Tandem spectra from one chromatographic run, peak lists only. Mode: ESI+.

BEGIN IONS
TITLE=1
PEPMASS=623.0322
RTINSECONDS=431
289.9313 5
331.9441 13
351.9512 9
393.9643 23
413.9709 14
415.9662 13
455.9825 21
457.9784 6
475.9888 24
477.9854 37
540.0038 100
541.0081 10
558.0151 33
623.0311 93
END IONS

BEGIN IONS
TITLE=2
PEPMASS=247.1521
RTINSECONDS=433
83.0300 2
107.0329 9
120.0544 6
124.0607 100
125.0650 6
148.0638 19
149.0685 4
154.0518 5
165.0928 13
189.0947 3
245.1124 2
END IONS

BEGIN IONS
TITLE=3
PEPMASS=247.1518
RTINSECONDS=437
83.0299 6
107.0318 6
120.0546 6
124.0609 100
125.0649 8
148.0631 27
149.0688 5
154.0512 4
165.0920 10
189.0952 3
END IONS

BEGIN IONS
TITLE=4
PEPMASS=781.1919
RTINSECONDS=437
223.0481 6
284.9964 5
299.0509 15
300.0527 7
301.0507 7
355.0614 18
356.0618 17
357.0598 18
359.0196 8
360.0186 8
361.0160 11
523.4687 9
725.4321 6
781.1897 100
END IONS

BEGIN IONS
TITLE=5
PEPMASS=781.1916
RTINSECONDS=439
105.0418 31
122.0707 19
300.0532 8
355.0603 18
356.0602 12
357.0580 15
359.0160 8
371.0955 8
523.4687 26
524.4751 17
551.3253 8
607.3857 15
725.4312 11
781.1890 100
END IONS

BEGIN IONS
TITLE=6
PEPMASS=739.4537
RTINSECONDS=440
176.9701 4
198.9556 75
199.9590 3
216.9699 8
287.1854 5
341.2607 2
423.1855 4
475.2403 5
476.2434 2
497.2213 8
509.4476 2
523.4718 4
565.5211 3
739.4524 100
END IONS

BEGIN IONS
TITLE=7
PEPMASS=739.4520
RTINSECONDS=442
194.9837 4
198.9557 78
199.9588 4
216.9682 8
287.1859 6
299.2410 3
423.1829 4
475.2390 11
497.2264 8
498.2293 3
523.4664 4
565.5236 2
737.4284 3
739.4532 100
END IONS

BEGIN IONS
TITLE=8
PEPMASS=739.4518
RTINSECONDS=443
176.9718 3
194.9839 2
198.9562 65
199.9621 3
216.9690 9
287.1838 4
299.2475 3
423.1830 5
475.2415 8
497.2193 10
509.4568 3
565.5134 3
737.4346 3
739.4514 100
END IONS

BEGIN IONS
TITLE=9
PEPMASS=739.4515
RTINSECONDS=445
176.9693 3
194.9831 3
198.9556 73
199.9595 4
216.9671 5
287.1830 4
423.1856 7
475.2378 8
476.2455 2
497.2249 8
523.4737 2
565.5148 3
665.4069 3
739.4516 100
END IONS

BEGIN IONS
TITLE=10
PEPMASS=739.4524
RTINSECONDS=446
176.9728 5
194.9829 4
198.9561 86
199.9594 3
216.9682 14
287.1842 7
423.1856 4
475.2383 11
497.2203 10
498.2279 2
499.2274 2
665.4191 2
737.4326 2
739.4506 100
END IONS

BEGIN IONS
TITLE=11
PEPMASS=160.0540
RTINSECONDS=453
115.0286 23
116.0272 11
117.0306 23
129.0319 6
130.0392 100
131.0450 6
132.0561 29
133.0606 5
142.0423 6
143.0502 28
158.0380 6
160.0534 34
END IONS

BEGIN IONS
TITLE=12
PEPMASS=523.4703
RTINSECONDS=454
69.0355 5
81.0384 11
83.0512 11
95.0563 30
97.0727 8
109.0723 19
110.0793 6
111.0887 8
123.0911 21
137.1074 25
151.1256 5
165.1399 6
207.1917 8
523.4691 100
END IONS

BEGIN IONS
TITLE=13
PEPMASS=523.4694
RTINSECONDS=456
67.0200 7
69.0371 8
71.0531 10
81.0374 14
83.0548 10
85.0700 21
95.0562 45
97.0716 14
109.0738 26
123.0921 19
151.1254 8
225.2049 10
521.2699 11
523.4690 100
END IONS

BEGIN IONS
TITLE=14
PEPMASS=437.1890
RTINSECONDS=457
205.0663 5
237.0915 5
435.2693 7
435.3011 5
437.1869 100
END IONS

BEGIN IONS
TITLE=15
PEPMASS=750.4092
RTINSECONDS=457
90.9457 1
194.9846 4
198.9562 8
497.2155 1
579.4673 3
693.3634 2
695.3411 2
709.3817 100
710.3864 45
711.3825 49
712.3854 20
713.3843 6
END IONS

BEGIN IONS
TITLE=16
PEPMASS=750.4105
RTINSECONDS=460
194.9863 1
198.9542 2
523.4760 1
579.4661 3
580.4561 2
693.3449 2
694.3639 1
709.3809 100
710.3841 43
711.3830 41
712.3818 17
713.3890 2
750.4196 1
END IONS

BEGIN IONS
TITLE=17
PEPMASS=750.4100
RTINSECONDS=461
194.9867 1
198.9560 3
283.2476 1
437.1881 2
523.4763 2
579.4617 5
693.3465 3
709.3821 100
710.3239 1
710.3864 52
711.3818 50
712.3845 18
713.3948 3
750.4195 2
END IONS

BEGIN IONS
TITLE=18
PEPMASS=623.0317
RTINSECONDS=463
289.9304 7
331.9448 10
351.9530 7
393.9628 25
413.9720 11
415.9680 15
455.9839 18
457.9810 6
475.9877 18
477.9850 36
540.0037 100
541.0003 9
558.0147 33
623.0317 91
END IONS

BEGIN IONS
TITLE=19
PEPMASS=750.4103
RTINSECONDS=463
198.9553 4
523.4725 1
579.4617 1
693.3511 2
695.3472 2
709.3820 100
710.3862 52
711.3823 54
712.3837 19
713.3820 3
750.4125 2
END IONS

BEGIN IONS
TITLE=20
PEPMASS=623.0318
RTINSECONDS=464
289.9325 5
331.9455 10
351.9503 6
393.9635 21
413.9702 13
415.9673 12
455.9827 20
457.9799 7
475.9889 21
477.9852 37
540.0035 95
541.0074 9
558.0140 30
623.0309 100
END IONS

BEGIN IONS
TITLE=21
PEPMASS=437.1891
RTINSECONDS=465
223.0768 5
435.2278 4
435.2672 9
437.1893 100
END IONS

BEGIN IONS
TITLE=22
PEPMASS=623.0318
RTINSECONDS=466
289.9316 6
331.9427 13
351.9517 8
393.9645 21
413.9702 14
415.9666 12
455.9819 20
457.9779 6
475.9913 19
477.9849 37
540.0034 100
541.0083 10
558.0139 34
623.0297 96
END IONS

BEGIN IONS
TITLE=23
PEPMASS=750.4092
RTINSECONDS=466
198.9572 2
437.1916 1
653.3323 1
693.3492 2
695.3533 1
709.3818 100
710.3849 50
711.3792 45
712.3848 18
713.3948 4
END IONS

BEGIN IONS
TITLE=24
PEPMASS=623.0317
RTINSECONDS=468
289.9332 6
331.9446 11
351.9505 7
393.9626 24
413.9692 15
415.9657 11
455.9827 18
457.9821 6
475.9902 24
477.9846 44
540.0036 100
541.0079 12
558.0151 30
623.0315 95
END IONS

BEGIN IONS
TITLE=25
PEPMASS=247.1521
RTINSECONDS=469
83.0285 4
107.0334 8
120.0543 2
124.0609 100
125.0643 5
148.0639 23
149.0685 2
165.0926 13
END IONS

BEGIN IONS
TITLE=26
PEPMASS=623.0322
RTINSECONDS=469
289.9336 6
331.9464 10
351.9516 7
393.9640 20
413.9716 14
415.9669 12
455.9815 19
457.9806 7
475.9889 20
477.9848 33
540.0029 100
541.0056 9
558.0137 28
623.0305 91
END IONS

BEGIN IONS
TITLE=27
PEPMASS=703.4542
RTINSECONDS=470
95.0561 3
194.9845 100
195.9892 4
196.9878 3
355.0675 4
437.1918 2
495.2584 2
509.4548 18
510.4549 8
511.4576 3
531.4356 3
532.4481 2
645.3674 5
703.4560 17
END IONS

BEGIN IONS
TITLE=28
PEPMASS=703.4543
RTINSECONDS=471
123.0912 2
137.1093 2
176.9729 3
194.9845 100
195.9896 6
284.9938 2
299.0508 4
355.0602 5
356.0584 3
509.4536 22
510.4607 5
531.4403 4
645.3729 7
703.4534 20
END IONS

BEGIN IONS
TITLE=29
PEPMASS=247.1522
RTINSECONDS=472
83.0292 4
107.0331 10
120.0553 2
124.0607 100
125.0635 8
148.0627 23
149.0652 2
154.0473 2
165.0916 8
190.0981 1
206.1230 1
END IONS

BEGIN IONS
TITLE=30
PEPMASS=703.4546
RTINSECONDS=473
176.9733 2
194.9842 100
195.9868 3
223.0482 2
355.0612 4
356.0663 2
359.0184 2
509.4529 13
510.4563 8
531.4364 6
603.5079 3
645.3714 8
646.3662 4
703.4553 18
END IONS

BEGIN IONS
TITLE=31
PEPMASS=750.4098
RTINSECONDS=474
198.9550 1
693.3520 3
694.3589 1
695.3463 1
709.3815 100
710.3867 52
711.3824 57
712.3850 21
713.3885 4
750.4103 1
END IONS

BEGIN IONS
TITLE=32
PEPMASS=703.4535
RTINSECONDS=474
95.0571 3
176.9727 4
194.9838 100
223.0493 4
355.0617 6
357.0627 3
475.2297 3
509.4545 23
510.4541 8
511.4600 3
531.4317 5
645.3652 16
646.3668 9
703.4542 17
END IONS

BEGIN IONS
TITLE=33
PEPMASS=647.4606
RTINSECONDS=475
147.0926 13
189.1448 3
291.1037 6
347.1695 20
403.2346 4
441.2884 22
442.2895 11
443.2886 3
524.4745 5
591.3885 4
608.4217 21
609.4178 6
645.3188 4
647.4598 100
END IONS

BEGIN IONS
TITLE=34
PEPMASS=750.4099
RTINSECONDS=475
693.3472 2
694.3539 1
695.3500 1
709.3825 100
710.3855 53
711.3826 60
712.3841 22
713.3871 3
750.4100 1
END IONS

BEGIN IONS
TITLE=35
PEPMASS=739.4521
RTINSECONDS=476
176.9728 1
198.9560 69
199.9586 2
216.9683 10
287.1844 5
288.1806 1
299.2465 3
423.1832 3
475.2440 6
476.2372 2
497.2245 7
498.2241 2
665.4145 2
739.4521 100
END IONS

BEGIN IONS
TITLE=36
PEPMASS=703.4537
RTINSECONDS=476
194.9840 100
223.0450 3
299.0492 5
355.0628 4
356.0626 2
357.0559 2
359.0301 3
509.4517 14
510.4525 4
531.4346 5
645.3685 24
646.3760 11
647.3780 3
703.4537 16
END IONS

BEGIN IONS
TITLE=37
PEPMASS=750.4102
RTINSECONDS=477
198.9556 1
283.2511 2
311.2836 2
693.3514 2
694.3550 1
709.3820 100
710.3857 44
711.3825 52
712.3848 21
713.3896 3
750.4039 1
END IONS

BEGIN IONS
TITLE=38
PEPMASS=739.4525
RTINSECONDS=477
176.9740 2
198.9558 75
199.9593 3
216.9675 11
287.1825 5
299.2500 3
423.1816 4
475.2363 8
497.2219 8
498.2257 2
523.4673 2
665.4160 2
737.4388 1
739.4514 100
END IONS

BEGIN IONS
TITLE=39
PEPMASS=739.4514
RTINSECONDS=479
124.9117 2
176.9710 2
198.9562 79
199.9595 3
216.9681 11
287.1842 5
288.1905 2
299.2440 2
423.1836 5
475.2377 8
476.2448 3
497.2193 10
498.2239 3
739.4519 100
END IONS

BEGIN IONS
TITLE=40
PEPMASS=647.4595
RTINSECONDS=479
147.0926 7
189.1464 4
291.1030 9
347.1673 21
385.2189 5
441.2859 21
442.2892 4
591.3976 6
645.3733 4
645.5135 5
647.4606 100
END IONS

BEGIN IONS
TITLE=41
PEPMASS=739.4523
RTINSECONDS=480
176.9722 3
198.9558 75
199.9564 3
216.9679 10
287.1837 6
288.1879 2
401.2038 2
423.1820 5
475.2419 9
476.2450 2
497.2224 9
498.2259 2
523.4685 2
739.4525 100
END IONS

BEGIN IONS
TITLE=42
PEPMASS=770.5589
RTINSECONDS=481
198.9572 4
283.2510 100
284.2553 24
311.2840 89
312.2884 24
340.3105 38
341.3127 15
368.3461 48
369.3406 12
380.3058 8
408.3374 9
646.5846 7
647.5784 5
770.5592 82
END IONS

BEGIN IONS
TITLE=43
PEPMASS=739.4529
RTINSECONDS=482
176.9730 3
198.9559 89
199.9610 3
200.9599 1
216.9675 13
287.1847 7
423.1804 6
424.1803 1
475.2400 10
476.2471 2
497.2213 7
498.2288 3
721.4442 2
739.4514 100
END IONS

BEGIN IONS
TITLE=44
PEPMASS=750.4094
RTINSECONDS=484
198.9542 1
283.2519 4
311.2852 4
312.2880 1
693.3516 2
694.3788 1
695.3472 1
709.3818 100
710.3848 52
711.3809 56
712.3824 20
713.3835 3
748.5786 2
750.4118 1
END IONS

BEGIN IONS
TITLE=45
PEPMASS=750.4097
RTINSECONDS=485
283.2508 7
284.2557 1
311.2859 6
312.2894 2
693.3561 3
695.3507 2
709.3829 100
710.3863 47
711.3818 49
712.3871 20
713.3881 3
748.5784 1
END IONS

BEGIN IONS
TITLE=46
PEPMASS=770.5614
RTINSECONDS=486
194.9790 7
198.9539 8
226.9346 10
283.2519 100
284.2572 21
311.2845 69
312.2865 27
340.3102 24
368.3448 41
369.3506 8
408.3404 19
646.5755 10
647.5762 8
770.5587 69
END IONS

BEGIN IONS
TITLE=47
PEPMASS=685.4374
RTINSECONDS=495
685.4373 100
END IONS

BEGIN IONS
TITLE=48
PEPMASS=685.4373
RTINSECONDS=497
685.4374 100
END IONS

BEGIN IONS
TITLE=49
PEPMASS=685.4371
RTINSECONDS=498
685.4372 100
END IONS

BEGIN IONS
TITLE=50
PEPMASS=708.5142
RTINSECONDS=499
194.9844 10
439.1982 24
440.2055 7
495.2626 100
496.2647 29
523.4688 8
551.3272 95
552.3294 47
607.3908 93
608.3926 41
609.3984 10
663.4540 64
664.4558 31
665.4607 7
END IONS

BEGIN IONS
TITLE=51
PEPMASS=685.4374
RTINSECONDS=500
685.4370 100
END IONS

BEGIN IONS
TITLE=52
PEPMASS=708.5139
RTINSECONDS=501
194.9829 6
439.1968 16
495.2622 99
496.2658 24
523.4698 12
524.4680 6
551.3277 100
552.3292 39
553.3305 13
607.3906 87
608.3925 45
663.4543 67
664.4550 34
665.4587 10
END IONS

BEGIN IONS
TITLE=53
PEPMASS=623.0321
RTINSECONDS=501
331.9437 10
351.9519 8
393.9628 23
395.9585 7
413.9688 13
415.9659 13
455.9827 18
457.9789 9
475.9898 26
477.9832 46
540.0034 100
541.0031 8
558.0152 36
623.0306 95
END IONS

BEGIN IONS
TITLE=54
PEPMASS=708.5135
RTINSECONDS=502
194.9849 7
439.1968 12
440.2047 7
495.2639 93
496.2654 33
523.4731 5
551.3265 100
552.3301 43
553.3361 9
607.3895 84
608.3920 38
609.3961 7
663.4542 51
664.4586 26
END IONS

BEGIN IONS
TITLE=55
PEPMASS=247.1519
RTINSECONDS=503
83.0292 3
107.0314 5
124.0611 100
125.0628 3
148.0641 27
165.0926 12
189.0919 2
END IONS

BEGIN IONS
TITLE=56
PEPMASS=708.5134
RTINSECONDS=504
439.1985 21
495.2628 92
496.2688 27
497.2684 7
523.4592 5
551.3260 100
552.3297 34
553.3343 8
607.3889 90
608.3950 39
609.4004 8
663.4547 61
664.4567 32
665.4603 6
END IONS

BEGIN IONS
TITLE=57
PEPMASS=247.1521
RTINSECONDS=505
66.0005 2
107.0318 8
124.0614 100
125.0628 9
148.0634 23
165.0918 12
189.0940 2
END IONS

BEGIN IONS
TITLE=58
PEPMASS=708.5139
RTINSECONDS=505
439.1968 18
495.2632 84
496.2663 26
497.2723 6
523.4686 9
551.3267 100
552.3304 39
553.3339 9
607.3911 86
608.3955 40
609.3981 10
663.4562 54
664.4583 32
665.4622 12
END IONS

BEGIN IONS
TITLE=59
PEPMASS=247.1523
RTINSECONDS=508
83.0275 2
107.0327 9
124.0614 100
125.0643 5
148.0634 21
149.0667 3
165.0934 16
END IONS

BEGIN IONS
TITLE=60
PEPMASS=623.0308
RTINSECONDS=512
289.9318 8
331.9419 12
333.9351 5
351.9512 6
393.9637 17
413.9722 18
415.9667 10
455.9836 11
475.9904 22
477.9873 35
540.0032 94
541.0047 7
558.0153 31
623.0305 100
END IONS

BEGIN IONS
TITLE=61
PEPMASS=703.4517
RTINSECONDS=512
158.9418 4
194.9840 100
195.9890 5
196.9833 5
207.9388 5
226.9328 8
495.2579 6
509.4506 12
510.4577 12
532.4330 4
551.3298 5
607.3924 8
663.4542 5
703.4595 14
END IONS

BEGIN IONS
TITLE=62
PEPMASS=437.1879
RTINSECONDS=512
100.0816 6
223.0783 6
277.1260 5
435.2285 9
437.1882 100
END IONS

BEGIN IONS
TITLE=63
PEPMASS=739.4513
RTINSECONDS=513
158.9440 1
162.1771 2
176.9725 2
198.9561 81
199.9639 2
216.9676 9
287.1832 4
423.1809 5
475.2402 8
476.2399 2
497.2231 8
498.2246 3
721.4370 2
739.4507 100
END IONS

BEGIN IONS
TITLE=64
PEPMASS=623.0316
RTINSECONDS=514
289.9322 10
331.9464 6
333.9380 6
351.9500 7
393.9651 18
413.9716 16
415.9670 18
455.9865 14
475.9910 12
477.9855 40
540.0052 100
541.0039 9
558.0120 28
623.0323 85
END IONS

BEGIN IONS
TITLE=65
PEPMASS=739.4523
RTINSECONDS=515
142.9235 1
176.9724 1
198.9557 75
199.9603 2
216.9669 14
287.1839 6
401.1999 2
423.1835 6
424.1846 2
475.2378 9
476.2423 2
497.2231 9
721.4495 1
739.4517 100
END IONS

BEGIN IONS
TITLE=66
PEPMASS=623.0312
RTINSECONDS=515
331.9439 15
333.9429 7
351.9533 11
352.9338 7
393.9640 25
413.9711 15
415.9678 11
455.9822 18
475.9887 20
477.9874 39
540.0034 100
541.0061 10
558.0169 36
623.0324 88
END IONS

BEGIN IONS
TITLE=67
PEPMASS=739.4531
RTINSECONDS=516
176.9714 2
198.9566 74
199.9612 2
200.9608 2
216.9681 10
226.9356 2
287.1851 3
299.2519 2
401.1973 2
423.1807 5
475.2407 5
497.2227 8
498.2291 3
739.4518 100
END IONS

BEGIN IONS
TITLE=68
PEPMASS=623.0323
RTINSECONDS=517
289.9285 7
331.9457 13
351.9493 12
373.9568 7
393.9648 19
413.9712 15
415.9697 11
455.9837 17
475.9914 19
477.9850 38
540.0040 100
541.0093 13
558.0154 29
623.0308 92
END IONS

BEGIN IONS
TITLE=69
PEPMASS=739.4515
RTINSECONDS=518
158.9426 2
176.9740 2
198.9559 78
199.9570 3
216.9679 13
287.1809 4
423.1786 3
475.2405 8
476.2411 3
497.2210 9
498.2229 2
665.4146 2
737.4449 1
739.4515 100
END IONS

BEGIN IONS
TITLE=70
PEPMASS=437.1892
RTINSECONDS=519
90.9456 5
237.0920 5
435.2133 11
437.1886 100
END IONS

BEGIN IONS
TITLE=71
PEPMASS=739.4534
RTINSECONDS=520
198.9562 63
199.9602 2
200.9595 2
216.9667 10
226.9355 2
287.1848 3
288.1888 2
401.2023 1
423.1803 2
437.1971 1
475.2407 9
476.2456 1
497.2224 7
739.4514 100
END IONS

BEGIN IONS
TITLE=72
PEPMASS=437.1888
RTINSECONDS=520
184.8689 4
267.1008 7
435.2061 9
435.2643 11
437.1901 100
END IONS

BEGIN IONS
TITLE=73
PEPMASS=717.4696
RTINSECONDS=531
95.0552 1
97.0725 1
109.0740 1
123.0916 1
176.9702 2
194.9843 100
195.9872 4
226.9359 1
475.2367 2
523.4709 16
524.4731 6
545.4536 5
563.4660 1
717.4693 14
END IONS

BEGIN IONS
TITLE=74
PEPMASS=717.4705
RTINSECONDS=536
95.0568 1
97.0724 2
158.9410 1
176.9727 1
194.9842 100
195.9876 4
196.9871 1
401.2000 1
475.2430 2
523.4683 19
524.4728 7
545.4559 4
546.4575 2
717.4692 12
END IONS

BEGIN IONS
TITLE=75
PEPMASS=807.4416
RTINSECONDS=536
198.9563 20
216.9685 4
226.9357 10
287.1801 4
475.2423 5
665.4221 3
739.4521 100
740.4523 45
741.4594 16
742.4598 3
END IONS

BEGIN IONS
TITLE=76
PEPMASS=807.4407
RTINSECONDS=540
158.9429 4
198.9563 27
199.9603 2
216.9066 3
226.9397 5
287.1925 2
423.1837 4
475.2418 4
497.2194 2
739.4506 100
740.4582 42
741.4571 8
805.3714 3
807.4410 4
END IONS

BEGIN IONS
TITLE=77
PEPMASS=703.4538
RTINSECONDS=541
85.0714 4
90.9473 6
158.9408 4
176.9686 4
194.9840 100
196.9724 3
216.9034 5
226.9363 8
294.9264 3
437.1920 3
509.4577 20
510.4545 6
531.4395 4
703.4536 19
END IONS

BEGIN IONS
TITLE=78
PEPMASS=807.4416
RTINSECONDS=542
198.9568 36
199.9585 3
216.9678 7
226.9376 5
283.0049 3
287.1782 3
475.2414 3
497.2314 4
721.4475 3
739.4514 100
740.4562 41
741.4599 18
742.4768 3
807.4384 3
END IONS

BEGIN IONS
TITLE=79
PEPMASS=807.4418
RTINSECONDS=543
198.9554 23
216.9688 5
226.9355 6
283.0022 4
284.0114 3
287.1976 2
475.2464 5
476.2387 2
497.2166 2
739.4525 100
740.4537 49
741.4578 14
804.2252 2
807.4381 2
END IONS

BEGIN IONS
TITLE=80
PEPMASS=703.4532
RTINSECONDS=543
95.0576 3
123.0903 3
140.0431 5
158.9395 8
194.9842 100
195.9889 4
226.9349 6
325.1573 3
509.4518 17
510.4564 6
531.4500 4
701.3975 6
701.4658 4
703.4506 16
END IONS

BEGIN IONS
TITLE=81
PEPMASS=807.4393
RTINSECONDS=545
198.9550 30
200.9307 2
216.9672 6
226.9344 3
238.9538 2
283.0020 3
475.2373 2
497.2217 2
739.4520 100
740.4547 41
741.4564 10
807.4360 2
END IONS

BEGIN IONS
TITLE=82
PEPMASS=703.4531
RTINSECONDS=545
158.9424 4
176.9725 4
194.9839 100
195.9846 5
196.9879 4
211.1898 4
216.9068 3
226.9357 6
463.2294 3
509.4541 18
510.4571 10
532.4437 4
701.4047 5
703.4479 13
END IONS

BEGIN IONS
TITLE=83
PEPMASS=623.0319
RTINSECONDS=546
289.9350 8
290.9165 7
331.9453 9
351.9532 8
393.9616 24
413.9720 18
415.9654 10
455.9771 17
475.9886 23
477.9846 40
540.0038 94
541.0121 7
558.0153 30
623.0318 100
END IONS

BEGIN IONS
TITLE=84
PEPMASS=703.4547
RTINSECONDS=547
95.0561 2
97.0682 3
109.0747 2
158.9417 2
194.9838 100
196.9776 3
211.1872 2
226.9354 8
509.4531 20
510.4525 8
511.4625 2
701.3961 3
703.4567 11
END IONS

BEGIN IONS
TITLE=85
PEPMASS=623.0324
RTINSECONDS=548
331.9458 13
351.9479 6
373.9581 6
393.9638 22
413.9698 10
415.9645 10
455.9835 17
457.9783 7
475.9896 20
477.9843 41
540.0034 97
541.0060 10
558.0140 34
623.0310 100
END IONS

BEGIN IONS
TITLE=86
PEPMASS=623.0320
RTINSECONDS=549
289.9310 7
331.9462 11
351.9491 8
393.9626 18
413.9694 14
415.9660 12
455.9826 17
457.9831 5
475.9896 18
477.9854 40
540.0042 99
541.0049 9
558.0148 29
623.0319 100
END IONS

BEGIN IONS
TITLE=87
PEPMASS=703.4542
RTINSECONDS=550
95.0564 3
109.0731 3
123.0904 3
158.9440 2
194.9839 100
195.9878 5
196.9848 2
207.9423 2
226.9371 3
509.4533 24
510.4547 10
531.4346 8
701.3937 3
703.4514 16
END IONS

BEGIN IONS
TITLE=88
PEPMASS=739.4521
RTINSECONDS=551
176.9728 2
198.9561 72
199.9594 4
216.9677 9
226.9341 1
287.1841 5
401.1976 1
423.1779 3
475.2395 8
497.2210 9
498.2204 2
665.4232 2
666.4115 1
739.4531 100
END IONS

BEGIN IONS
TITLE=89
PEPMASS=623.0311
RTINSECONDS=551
289.9311 8
331.9429 9
351.9497 9
393.9638 23
413.9705 15
415.9651 12
455.9828 19
457.9758 6
475.9904 26
477.9865 36
540.0043 100
541.0072 11
558.0146 30
623.0320 87
END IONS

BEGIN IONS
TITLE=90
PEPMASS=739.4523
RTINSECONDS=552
176.9717 2
194.9843 1
198.9563 67
199.9618 3
216.9676 11
287.1849 4
299.2480 1
423.1838 4
475.2388 7
476.2461 2
497.2210 8
498.2259 2
665.4125 3
739.4522 100
END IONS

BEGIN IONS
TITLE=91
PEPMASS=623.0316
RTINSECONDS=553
289.9327 7
331.9454 11
351.9506 11
393.9645 21
413.9698 15
415.9671 16
455.9832 15
457.9762 9
475.9898 27
477.9863 39
540.0039 100
541.0059 8
558.0143 34
623.0328 94
END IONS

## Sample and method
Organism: Staphylococcus sp.
Instrument: impact HD
Sample: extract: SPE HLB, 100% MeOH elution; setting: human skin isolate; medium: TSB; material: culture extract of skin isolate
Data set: Human Skin Microbiome Isolates
Tags: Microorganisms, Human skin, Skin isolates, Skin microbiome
